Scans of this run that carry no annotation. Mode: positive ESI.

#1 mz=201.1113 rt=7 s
111.0515   25; 129.0620   95; 147.0733   8; 168.9727   14; 173.0157   5; 183.0862   100

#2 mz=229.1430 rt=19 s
111.0987   6; 129.1008   36; 141.0904   4; 147.0830   44; 193.1411   11; 197.0365   3; 211.1537   100

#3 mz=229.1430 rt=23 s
83.0774   5; 111.0741   7; 129.1011   39; 141.1097   4; 147.0532   42; 193.1035   13; 211.1165   100

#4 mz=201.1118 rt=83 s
101.1072   4; 111.0821   32; 129.0673   99; 147.0373   8; 155.0090   3; 157.0483   3; 168.9832   14; 173.1343   4; 183.0708   100

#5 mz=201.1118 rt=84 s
101.1271   4; 111.1215   30; 129.0844   100; 147.1085   8; 155.0773   3; 165.1455   3; 169.0324   14; 183.1081   98

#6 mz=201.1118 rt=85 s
101.1147   4; 111.0974   28; 129.0711   98; 147.0590   8; 155.0070   4; 165.1078   3; 169.0265   14; 183.1258   100

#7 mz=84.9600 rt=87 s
55.0129   15; 57.1521   100; 64.0176   5; 67.1557   65; 73.1296   8

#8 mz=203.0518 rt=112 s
83.0637   6; 113.0350   10; 142.9774   100; 157.0352   4; 159.0231   5; 174.9559   9; 184.9951   71; 188.0077   11

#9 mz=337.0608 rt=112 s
132.0698   8; 138.1129   8; 146.0720   5; 160.1049   4; 175.0861   25; 178.0681   4; 203.1120   100; 204.0404   73; 217.1033   67; 221.0914   13; 233.1123   21; 235.1360   3; 247.1099   94; 275.1344   6; 277.0887   3; 279.1315   64; 291.1177   17; 293.1396   12

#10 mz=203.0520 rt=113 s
143.0593   100; 159.0180   4; 175.0377   10; 185.0402   75; 188.2362   4

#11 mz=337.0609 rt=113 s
132.0472   8; 138.1033   7; 146.0620   4; 175.1050   24; 178.0392   4; 203.1237   100; 204.0395   72; 217.0859   65; 221.1149   11; 233.1046   20; 235.1104   3; 247.1221   91; 275.1453   7; 279.1343   62; 291.1411   16; 293.1582   12

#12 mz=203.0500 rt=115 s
83.0629   4; 113.1128   14; 143.1604   100; 158.1346   12; 160.1670   5; 175.1446   30; 185.1949   28; 188.0951   4

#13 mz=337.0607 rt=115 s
132.0421   8; 138.0868   7; 146.0496   4; 160.0841   3; 175.0680   23; 178.0661   4; 203.0792   100; 204.0193   73; 217.0811   62; 221.1078   12; 233.0840   19; 235.0876   3; 247.1144   96; 275.1187   7; 279.1048   63; 279.7332   3; 291.1128   15; 293.1448   13

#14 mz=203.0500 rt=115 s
113.0959   6; 115.0666   17; 116.1195   72; 126.0764   5; 140.1766   3; 143.0791   54; 158.1123   100; 159.1595   11; 160.0573   4; 172.0593   63; 175.0793   5; 185.1335   29

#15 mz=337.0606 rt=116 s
132.0415   8; 138.1006   7; 146.0579   4; 160.1451   3; 175.0775   23; 178.1533   5; 203.1074   100; 204.0327   72; 217.0777   66; 221.0946   11; 233.0949   21; 235.1284   4; 247.1134   92; 275.1389   7; 279.1210   60; 291.1211   14; 293.1757   13

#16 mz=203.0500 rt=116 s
113.1302   5; 115.0689   37; 116.1428   83; 133.1269   32; 143.0374   19; 158.0777   88; 158.9405   5; 172.1730   100; 175.1310   4; 185.1051   11; 186.1508   4

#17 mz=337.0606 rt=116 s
132.0333   8; 138.0724   8; 146.1267   5; 160.0370   3; 175.0685   24; 178.0492   5; 203.0684   100; 204.0098   79; 217.0624   70; 221.0696   13; 233.0970   21; 235.0531   3; 247.1035   99; 275.1721   6; 279.1364   66; 291.0977   15; 293.1139   11

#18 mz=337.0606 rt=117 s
132.0567   8; 138.1107   7; 146.0885   5; 160.0992   3; 175.1056   23; 178.1334   4; 203.0999   100; 204.0297   71; 217.1063   64; 221.1055   9; 233.1189   20; 235.1076   3; 247.1269   92; 275.1551   7; 279.1511   64; 291.0934   13; 293.1685   11; 319.1333   3

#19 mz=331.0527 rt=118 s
225.0942   12; 269.0972   26; 287.1093   100

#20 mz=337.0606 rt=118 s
132.0477   9; 138.0990   8; 146.0269   5; 160.0414   4; 175.0744   23; 178.0169   4; 203.0882   100; 204.0123   75; 217.1100   67; 221.0800   13; 233.0724   20; 235.0886   4; 247.1022   98; 275.1364   8; 277.0933   3; 279.1236   65; 291.0987   12; 293.1476   12

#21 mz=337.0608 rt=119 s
132.0255   8; 138.1076   8; 146.0568   4; 160.1360   4; 175.0843   22; 178.0527   4; 203.0966   100; 204.0443   70; 217.0959   60; 221.0981   12; 233.0861   22; 247.1187   93; 248.0946   4; 275.1099   7; 279.1337   62; 291.1165   13; 293.1467   13

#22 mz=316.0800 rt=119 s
136.0967   4; 137.1254   7; 138.0640   7; 154.0378   5; 156.0346   3; 182.0554   62; 183.0358   6; 195.0598   4; 211.0308   5; 225.0861   3; 239.1117   17; 253.1454   6; 256.2408   7; 257.1088   100; 258.0880   12; 271.1351   7

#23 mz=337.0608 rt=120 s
132.0524   7; 138.1103   7; 146.0759   5; 160.1700   4; 175.0828   22; 178.0485   4; 203.1070   100; 204.0588   78; 217.1199   68; 221.0959   11; 233.1137   18; 235.1119   4; 247.1343   94; 248.1003   4; 275.1470   5; 279.1528   63; 291.1462   13; 293.1898   13

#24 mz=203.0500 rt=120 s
70.0279   12; 100.1267   17; 114.1109   3; 115.1506   25; 116.1179   34; 125.1344   6; 126.1684   13; 128.0695   4; 133.0766   32; 143.1296   48; 144.1078   5; 158.1729   67; 160.0558   3; 161.2024   7; 172.0531   100; 175.0471   6; 185.1962   23; 186.0815   4

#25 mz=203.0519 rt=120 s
83.1031   8; 95.1287   5; 100.1163   43; 125.1628   15; 126.1698   20; 128.1650   9; 133.1536   43; 143.0947   82; 158.1006   100; 159.1535   12; 160.0579   6; 175.1265   7; 185.2121   35; 186.1775   17

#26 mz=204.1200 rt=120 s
85.0291   100; 145.0747   91

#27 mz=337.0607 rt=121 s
132.0304   8; 138.0687   7; 146.0341   5; 175.0668   25; 178.0037   4; 203.0821   100; 204.0040   77; 205.0373   4; 217.0558   71; 221.0705   13; 233.0855   21; 247.1075   94; 248.1362   4; 275.0972   6; 278.1449   4; 279.1154   70; 291.0957   17; 293.1099   11

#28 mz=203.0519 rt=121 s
100.1356   35; 113.0878   8; 116.1549   59; 133.1244   33; 145.0642   5; 146.0757   6; 158.1604   49; 165.2131   13; 167.0232   4; 172.2038   100; 175.1240   5

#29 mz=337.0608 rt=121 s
132.0711   9; 138.1154   7; 146.0807   5; 175.0964   21; 178.0386   4; 203.1218   100; 204.0366   69; 217.1173   62; 221.1080   12; 233.1154   21; 235.1247   3; 247.1353   94; 248.1173   4; 275.1716   7; 277.1192   3; 279.1494   63; 291.1494   14; 293.1558   11

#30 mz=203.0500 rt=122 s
116.1462   41; 126.1508   10; 129.0428   6; 133.1746   17; 143.0202   72; 155.1326   4; 157.1788   6; 159.1055   3; 172.1188   100; 175.1689   15; 185.0871   66; 186.1458   8

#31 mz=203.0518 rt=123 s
83.0990   11; 100.1288   26; 113.1073   15; 115.0723   23; 133.1735   17; 143.0948   81; 145.9639   3; 158.1265   65; 171.2206   4; 172.0857   100; 185.0937   40; 186.1805   11

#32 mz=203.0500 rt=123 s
100.1090   23; 113.1239   6; 116.1076   55; 126.1197   7; 129.0244   6; 131.9724   3; 133.1288   40; 143.0348   36; 158.1895   49; 172.0386   100; 175.1362   11; 185.1401   28

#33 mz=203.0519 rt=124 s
81.0701   8; 82.9813   10; 88.1234   39; 105.0121   7; 116.1546   52; 125.0999   25; 132.0938   4; 133.1467   50; 143.0854   100; 157.2073   24; 158.1781   79; 159.1790   20; 167.1044   4; 172.1612   90; 175.0576   24; 176.2227   6; 185.1856   100; 186.0979   3

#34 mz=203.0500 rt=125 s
83.0574   8; 100.1322   22; 113.0706   8; 116.1259   42; 117.9547   4; 126.1053   13; 131.0408   6; 143.1274   73; 146.1555   3; 158.1025   71; 159.0945   8; 171.0442   9; 172.1130   100; 184.1837   4; 185.0672   52; 186.2110   16; 189.0799   6

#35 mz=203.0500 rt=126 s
71.9716   5; 83.1164   3; 113.1250   12; 125.1541   38; 143.0518   65; 145.1775   4; 158.1784   100; 159.1584   17; 160.1929   12; 172.2094   68; 173.1267   5; 175.2213   31; 185.1417   33; 186.1222   4

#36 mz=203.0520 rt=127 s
79.0343   4; 90.0987   19; 99.0608   3; 127.0683   6; 130.1226   5; 132.1037   4; 142.1117   5; 143.0680   100; 146.0697   6; 157.0827   5; 158.1626   57; 172.1197   75; 175.1752   30; 184.0468   3; 185.1517   77; 188.0859   8

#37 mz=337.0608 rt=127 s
132.0784   9; 138.0855   8; 146.0713   4; 160.0697   3; 175.0970   23; 178.1280   4; 203.1048   100; 204.0374   70; 213.0882   3; 217.0887   64; 221.1094   12; 233.0862   19; 235.1291   3; 247.1200   87; 275.1162   7; 279.1443   64; 291.1180   12; 293.1603   11

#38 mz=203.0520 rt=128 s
82.9522   3; 115.1362   24; 116.1261   59; 125.1044   10; 143.0931   81; 159.1244   14; 172.0455   100; 175.0689   15; 185.1313   66; 186.0688   4

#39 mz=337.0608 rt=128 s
132.0681   7; 138.0931   7; 146.0582   4; 160.1049   3; 175.0878   22; 178.0723   4; 203.0956   100; 204.0489   67; 217.1007   61; 221.0971   11; 233.1077   21; 247.1237   92; 275.1398   6; 279.1455   60; 291.1231   10; 293.1512   10; 319.1829   3

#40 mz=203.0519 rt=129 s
113.1142   7; 114.1094   5; 116.1370   52; 116.8764   4; 125.1567   21; 143.0949   100; 158.1878   51; 160.1281   6; 171.0383   6; 172.1566   93; 173.0268   6; 174.9304   17; 185.0747   97

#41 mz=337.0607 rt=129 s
132.0659   8; 138.1124   7; 146.0579   6; 175.0911   24; 178.0503   4; 203.1191   100; 204.0483   72; 213.0845   3; 217.0898   66; 221.1000   12; 233.1109   21; 247.1408   91; 275.1260   6; 279.1537   63; 291.1383   11; 293.1610   12

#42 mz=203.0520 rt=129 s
87.1007   5; 100.0902   41; 112.0331   5; 113.1270   17; 116.1227   59; 125.1133   11; 126.0324   12; 132.1718   5; 133.1682   42; 143.0634   49; 146.0184   9; 158.1993   86; 158.9532   9; 160.1713   22; 172.1797   87; 174.9648   11; 185.1027   100; 186.1510   24

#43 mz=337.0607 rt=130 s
132.0734   9; 138.1319   8; 146.1207   5; 160.1000   4; 175.1031   24; 178.0340   3; 203.1204   100; 204.0451   75; 213.1337   3; 217.0864   65; 221.1154   12; 233.1061   22; 235.1211   3; 247.1420   89; 275.1473   6; 279.1715   64; 291.1745   11; 293.1916   11

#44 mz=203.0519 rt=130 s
105.1008   5; 115.1380   29; 116.0472   36; 126.1656   15; 133.1270   34; 143.1703   57; 158.1895   79; 161.1032   5; 172.1860   100; 175.0787   16; 185.1786   51; 186.1195   21

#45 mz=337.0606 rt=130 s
132.0924   9; 138.0933   8; 146.0638   5; 160.0613   3; 175.0916   24; 178.0666   4; 203.1283   100; 204.0414   73; 217.1189   66; 221.0914   12; 233.1145   21; 247.1135   93; 275.1336   7; 279.1151   64; 291.0851   11; 293.1516   11

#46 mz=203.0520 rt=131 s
83.0124   6; 116.1527   62; 119.0879   10; 130.0916   5; 131.0332   6; 143.0961   80; 147.0571   9; 157.1111   12; 158.1387   100; 172.1739   53; 173.1743   5; 175.1208   11; 185.0890   28; 186.2076   13

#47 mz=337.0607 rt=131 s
132.0763   7; 138.1187   8; 146.1729   5; 160.1085   5; 175.1001   23; 178.1514   5; 203.1243   100; 204.0448   68; 217.1184   63; 221.1144   11; 233.1272   20; 247.1523   92; 275.1604   5; 279.1609   61; 291.1325   10; 293.1910   10

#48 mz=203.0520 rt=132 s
126.1035   16; 130.1627   3; 143.0773   41; 146.1194   4; 150.0230   4; 157.1107   14; 158.0997   74; 159.0369   3; 160.1236   16; 170.0815   5; 171.1122   6; 172.1802   100; 175.0268   12; 185.1505   66

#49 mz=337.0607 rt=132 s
132.0675   8; 138.0860   7; 146.0626   5; 160.0775   4; 175.0932   23; 178.0604   4; 203.1176   100; 204.0316   70; 213.0964   3; 217.0727   63; 221.1093   11; 233.0978   20; 247.1211   91; 275.1374   6; 279.1547   63; 291.1040   10; 293.1620   11

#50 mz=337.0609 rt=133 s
132.0949   7; 138.0990   7; 146.0738   5; 160.0754   4; 175.0784   22; 178.0601   4; 203.1043   100; 204.0311   69; 217.0989   66; 221.0919   12; 233.1043   19; 235.1677   3; 247.1111   89; 275.1336   6; 279.1402   60; 291.1490   11; 293.1633   10

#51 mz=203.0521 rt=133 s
109.1351   4; 113.0826   5; 114.1475   4; 125.0594   20; 126.0939   44; 130.1135   7; 133.1771   44; 143.0572   75; 147.1659   4; 158.1268   88; 159.1526   19; 160.1487   20; 161.2010   10; 167.1987   5; 172.2022   100; 175.0695   18; 185.2207   85; 186.2337   7

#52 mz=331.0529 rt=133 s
198.0145   6; 225.1948   13; 241.1406   4; 255.1031   5; 269.1765   34; 271.2294   3; 272.2803   4; 273.1445   14; 285.2903   4; 287.1027   100; 295.2239   4; 313.2133   8

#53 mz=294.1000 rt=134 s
132.0841   20; 133.0667   9; 160.0470   100; 161.0593   72; 247.1443   6; 248.1081   10

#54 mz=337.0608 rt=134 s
132.0303   8; 138.0851   7; 146.0706   5; 160.1299   3; 175.0759   22; 178.0093   4; 203.0970   100; 204.0094   71; 217.0983   66; 221.0852   12; 233.1073   21; 247.1161   86; 275.1518   6; 279.1600   64; 291.1027   11; 293.1652   13; 319.0791   4

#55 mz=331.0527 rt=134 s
198.0766   5; 225.0885   17; 269.1373   36; 273.1510   5; 287.1472   100; 313.2617   7

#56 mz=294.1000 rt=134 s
132.1244   18; 133.1013   11; 160.1166   100; 161.0855   78; 247.1448   7; 248.1708   13

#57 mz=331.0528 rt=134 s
225.0284   12; 269.0996   24; 273.1181   8; 287.1122   100; 313.2354   6

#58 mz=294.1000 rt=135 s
132.1103   17; 133.1150   8; 160.0594   100; 161.0828   53; 247.1603   7; 248.1386   8

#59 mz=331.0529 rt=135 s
198.1230   5; 225.1076   13; 253.0816   4; 269.1361   30; 271.0876   5; 273.1605   7; 287.1514   100; 313.3244   6

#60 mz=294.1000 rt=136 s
132.1009   18; 133.1233   9; 160.1081   100; 161.0831   74; 247.1366   8; 248.1467   11

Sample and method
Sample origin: Homo sapiens
Acquired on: LTQ Orbitrap Velos (Thermo Scientific)
Preparation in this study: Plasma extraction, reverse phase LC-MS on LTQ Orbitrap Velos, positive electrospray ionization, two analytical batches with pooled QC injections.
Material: maternal plasma
Study: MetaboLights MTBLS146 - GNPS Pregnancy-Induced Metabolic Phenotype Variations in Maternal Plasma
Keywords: Homo sapiens
